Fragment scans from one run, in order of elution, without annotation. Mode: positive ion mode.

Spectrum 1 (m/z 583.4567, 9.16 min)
mz,intensity
583.452,93
581.436,100
298.304,6
283.270,6
175.136,10
173.122,7
161.126,7
149.130,5
121.102,6
117.091,16

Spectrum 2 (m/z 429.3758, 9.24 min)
mz,intensity
429.377,100
427.401,12
427.302,52
404.355,13
219.143,12
205.121,14
191.108,13
167.068,19
165.091,43
137.096,12

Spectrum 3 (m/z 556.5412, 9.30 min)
mz,intensity
554.431,31
539.526,27
538.509,100
520.513,33
284.303,14
270.280,32
252.264,14
207.224,14
190.116,14
124.086,22

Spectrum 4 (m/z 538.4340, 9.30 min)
mz,intensity
299.309,42
289.166,10
283.278,20
282.279,100
281.305,13
186.161,13
97.063,14
87.048,17
85.100,16
83.089,10

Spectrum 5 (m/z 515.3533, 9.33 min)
mz,intensity
515.356,100
513.506,16
512.507,28
458.339,10
271.277,12
265.268,11
254.739,10
240.273,11
98.984,14
84.046,17

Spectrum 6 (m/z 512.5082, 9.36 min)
mz,intensity
512.507,100
510.311,15
495.500,27
494.444,18
349.182,38
270.275,44
260.174,15
228.998,15
215.145,17
98.982,41

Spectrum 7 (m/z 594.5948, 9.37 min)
mz,intensity
592.930,12
578.582,11
577.577,20
576.577,90
558.559,11
292.298,18
264.273,24
254.244,12
237.238,20
236.238,100

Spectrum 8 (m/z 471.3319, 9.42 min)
mz,intensity
471.335,100
468.402,8
427.352,8
409.178,11
329.289,7
322.269,7
231.112,11
174.188,11
104.991,8
81.070,9

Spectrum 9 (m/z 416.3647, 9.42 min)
mz,intensity
416.366,100
205.129,7
192.106,4
191.106,22
177.093,10
164.083,3
152.080,12
151.076,83
150.066,15
123.076,5

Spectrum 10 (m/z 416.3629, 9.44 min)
mz,intensity
416.365,100
191.105,9
190.101,4
177.087,6
151.076,77
135.077,4
133.105,4
123.080,8
119.083,10
85.100,4

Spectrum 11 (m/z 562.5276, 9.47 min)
mz,intensity
560.378,35
559.387,44
545.510,11
544.508,42
310.309,54
299.312,12
282.279,53
265.276,15
264.269,100
124.083,10

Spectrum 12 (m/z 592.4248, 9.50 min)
mz,intensity
590.367,39
589.432,56
589.349,23
445.316,29
366.269,22
349.176,25
311.293,39
310.306,100
283.264,76
227.198,43

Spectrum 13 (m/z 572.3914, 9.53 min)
mz,intensity
572.392,100
570.554,17
570.498,9
552.526,8
534.534,8
284.291,7
283.261,12
266.290,11
227.199,13
109.102,11

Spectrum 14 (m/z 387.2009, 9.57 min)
mz,intensity
387.198,100
385.290,13
385.261,32
371.220,5
339.347,6
308.062,5
266.170,6
225.045,8
197.058,7
83.088,10

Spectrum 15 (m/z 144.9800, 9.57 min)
mz,intensity
144.983,23
131.962,19
123.962,4
121.966,100
118.939,4

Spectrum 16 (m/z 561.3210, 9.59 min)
mz,intensity
561.323,100
559.520,10
559.384,71
544.512,9
544.256,7
515.326,11
310.317,11
282.284,6
137.096,6
124.090,9

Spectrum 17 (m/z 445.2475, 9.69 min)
mz,intensity
445.242,100
443.318,43
443.251,8
400.224,8
399.234,33
371.223,10
353.234,9
189.089,7
135.116,9
103.054,8

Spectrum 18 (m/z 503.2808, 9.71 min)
mz,intensity
503.284,100
501.381,13
501.335,11
496.837,6
458.283,7
457.269,6
299.156,8
282.277,5
203.141,6
87.046,8

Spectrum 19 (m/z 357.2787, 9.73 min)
mz,intensity
357.275,100
355.247,9
339.271,10
217.157,10
149.133,9
135.114,13
109.103,10
107.090,13
95.082,9
81.071,9

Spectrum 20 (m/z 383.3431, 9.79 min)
mz,intensity
383.346,100
365.210,5
210.138,6
203.128,5
188.130,5
187.123,27
186.119,10
147.126,8
116.072,5
107.085,6

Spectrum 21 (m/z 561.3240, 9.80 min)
mz,intensity
561.325,100
559.465,16
559.383,98
457.413,8
310.322,12
282.280,17
254.250,7
205.160,7
143.087,7
124.077,7

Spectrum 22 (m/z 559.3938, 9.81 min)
mz,intensity
557.405,72
557.361,98
556.367,81
525.476,66
487.311,85
261.170,100
145.088,79
124.085,85
95.089,60
87.045,83

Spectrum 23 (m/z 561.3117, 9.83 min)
mz,intensity
559.383,100
515.325,8
477.114,7
457.273,10
283.156,7
281.297,8
251.191,8
124.086,18
123.116,8
95.087,8

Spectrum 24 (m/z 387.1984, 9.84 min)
mz,intensity
387.200,100
385.284,9
385.247,14
341.203,14
328.273,6
301.258,6
299.155,7
283.190,6
247.042,6
133.084,6

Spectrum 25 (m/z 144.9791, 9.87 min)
mz,intensity
144.983,19
132.959,3
131.962,14
126.054,3
121.967,100

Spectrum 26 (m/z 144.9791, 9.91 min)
mz,intensity
144.983,20
131.962,14
121.966,100
98.949,3

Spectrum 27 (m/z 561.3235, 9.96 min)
mz,intensity
561.327,100
559.383,51
546.527,19
543.459,5
515.315,11
411.281,7
310.314,8
282.280,12
265.273,6
264.272,15

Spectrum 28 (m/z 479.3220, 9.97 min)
mz,intensity
479.325,100
437.976,6
435.362,22
390.970,5
311.137,8
268.179,5
267.174,9
215.960,8
98.984,45
81.068,8

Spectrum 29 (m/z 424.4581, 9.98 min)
mz,intensity
357.153,73
356.311,70
324.321,52
276.162,73
265.183,57
241.195,64
223.126,84
189.131,55
172.173,73
133.079,100

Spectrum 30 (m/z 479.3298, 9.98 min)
mz,intensity
479.328,100
311.284,5
308.810,5
280.197,5
268.173,6
267.136,5
240.294,7
226.224,5
116.994,11
98.982,46

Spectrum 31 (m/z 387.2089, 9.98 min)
mz,intensity
385.353,35
385.272,99
369.283,29
341.195,100
321.322,26
295.178,32
283.154,26
273.087,46
185.076,26
168.075,32

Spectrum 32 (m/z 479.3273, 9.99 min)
mz,intensity
479.320,100
477.206,4
435.367,6
352.158,4
311.119,6
299.315,4
242.282,5
125.132,5
116.997,8
98.985,29

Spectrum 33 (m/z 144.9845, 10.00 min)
mz,intensity
144.984,18
133.962,4
131.962,12
121.966,100
99.065,2

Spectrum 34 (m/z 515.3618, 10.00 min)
mz,intensity
515.355,100
485.298,8
469.257,8
296.169,9
285.104,8
269.148,9
259.162,7
245.133,6
177.122,8
84.047,5

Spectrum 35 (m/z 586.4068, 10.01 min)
mz,intensity
586.408,100
584.524,11
583.319,10
582.858,8
566.551,11
560.022,7
474.000,8
393.970,13
227.195,9
133.087,9

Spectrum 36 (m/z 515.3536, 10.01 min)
mz,intensity
515.358,100
512.495,8
496.477,8
469.336,6
455.429,5
334.293,12
283.263,5
211.148,7
202.162,6
98.985,8

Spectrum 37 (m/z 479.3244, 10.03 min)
mz,intensity
479.326,100
459.393,4
435.371,4
311.147,7
267.172,7
211.150,5
124.939,11
98.983,30
89.054,5
85.099,4

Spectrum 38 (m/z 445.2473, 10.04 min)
mz,intensity
443.330,100
443.300,89
428.370,23
400.246,21
399.234,40
385.976,17
342.202,20
210.974,14
123.118,15

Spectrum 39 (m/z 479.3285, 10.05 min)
mz,intensity
472.187,14
436.366,13
435.351,31
341.102,13
311.142,19
267.175,15
263.247,16
124.938,16
116.998,18
98.983,100

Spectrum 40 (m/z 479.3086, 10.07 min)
mz,intensity
477.320,23
477.263,19
435.365,32
435.339,24
267.168,100
98.989,59

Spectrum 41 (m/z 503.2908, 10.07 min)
mz,intensity
501.376,62
459.271,59
411.282,51
400.790,100
400.212,59
357.200,72
301.214,67
227.097,77
147.089,95
131.973,79

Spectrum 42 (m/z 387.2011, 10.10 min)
mz,intensity
387.199,100
385.294,8
385.252,19
351.266,4
341.188,18
307.184,6
295.194,4
283.153,5
263.143,5
236.001,4

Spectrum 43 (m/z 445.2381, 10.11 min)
mz,intensity
445.243,100
443.331,15
443.298,22
443.254,5
411.029,7
399.233,9
341.183,5
320.689,21
172.798,4
107.973,7

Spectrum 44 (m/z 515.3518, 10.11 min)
mz,intensity
515.353,100
513.370,8
495.850,10
490.811,7
469.324,7
374.249,8
256.238,8
243.180,8
144.092,9
119.087,8

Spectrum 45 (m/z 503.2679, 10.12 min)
mz,intensity
501.427,72
501.385,100
501.334,100
500.453,83
485.352,61
457.270,96
336.989,61
255.233,61
183.107,76
147.109,70

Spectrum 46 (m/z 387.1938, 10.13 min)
mz,intensity
387.197,100
385.260,6
383.701,3
342.131,4
341.199,16
339.346,4
304.988,5
155.020,4

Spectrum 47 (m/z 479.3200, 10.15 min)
mz,intensity
435.356,26
431.263,23
335.022,26
311.137,28
267.174,46
212.244,21
140.011,26
124.938,46
109.096,25
98.983,100

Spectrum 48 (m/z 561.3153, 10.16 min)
mz,intensity
559.521,26
559.382,100
547.337,8
515.323,15
479.310,11
465.441,11
310.315,8
282.278,9
214.157,8
98.985,9

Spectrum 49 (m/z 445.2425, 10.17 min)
mz,intensity
445.241,100
443.295,23
427.320,6
426.474,7
400.246,5
399.238,13
349.140,5
272.924,6
243.116,5
231.140,6

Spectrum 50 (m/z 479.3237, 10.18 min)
mz,intensity
479.324,100
477.407,7
476.414,6
465.390,5
311.134,12
269.136,7
267.169,7
175.956,8
113.045,6
98.983,21

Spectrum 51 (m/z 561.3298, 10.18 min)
mz,intensity
561.323,100
559.511,11
559.383,76
517.303,4
515.334,5
514.956,5
409.482,4
300.072,5
282.289,4
226.182,5

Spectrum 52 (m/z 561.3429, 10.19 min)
mz,intensity
559.515,17
559.380,100
541.316,5
516.323,9
515.316,21
469.310,7
457.276,7
340.325,4
162.996,6
121.102,5

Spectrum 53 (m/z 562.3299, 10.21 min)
mz,intensity
562.325,43
560.520,28
560.390,80
559.535,18
559.458,16
559.377,100
515.327,50
282.280,17
230.248,16
215.156,15

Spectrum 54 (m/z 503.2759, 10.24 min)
mz,intensity
503.281,100
501.368,10
501.336,9
501.245,5
486.431,6
457.272,25
426.340,5
306.820,11
282.265,6
238.083,5

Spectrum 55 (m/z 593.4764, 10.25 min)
mz,intensity
593.472,100
591.387,4
537.267,5
533.024,5
419.360,4
280.301,5
232.185,4
117.067,4
109.104,4
85.101,5

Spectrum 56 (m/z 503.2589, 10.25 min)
mz,intensity
501.375,58
501.315,46
500.526,22
457.277,100
423.313,18
399.234,25
307.191,23
299.148,34
177.110,23
175.132,23

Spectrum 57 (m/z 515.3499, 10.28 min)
mz,intensity
515.356,100
513.366,9
512.398,8
512.292,9
489.812,7
477.205,6
472.234,6
387.372,14
216.922,7
128.103,6

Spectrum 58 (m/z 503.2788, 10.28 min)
mz,intensity
503.280,100
501.383,13
501.344,9
459.275,6
458.285,5
457.275,7
428.252,7
399.237,8
256.237,7
135.114,5

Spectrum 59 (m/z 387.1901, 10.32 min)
mz,intensity
385.288,90
385.253,100
341.197,14
322.144,17
284.157,16
283.163,21
283.133,20
245.131,13
165.164,16
151.076,15

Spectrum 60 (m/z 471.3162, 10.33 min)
mz,intensity
469.433,68
469.321,71
468.259,71
467.880,81
466.547,58
450.492,100
407.287,74
305.973,81
267.210,71
155.012,71

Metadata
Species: Homo sapiens
Instrument: maXis
Study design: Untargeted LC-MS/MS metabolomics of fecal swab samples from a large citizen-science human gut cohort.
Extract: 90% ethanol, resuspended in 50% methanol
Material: feces
Clinical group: healthy
Dataset: AmericanGut3K dataset
MassIVE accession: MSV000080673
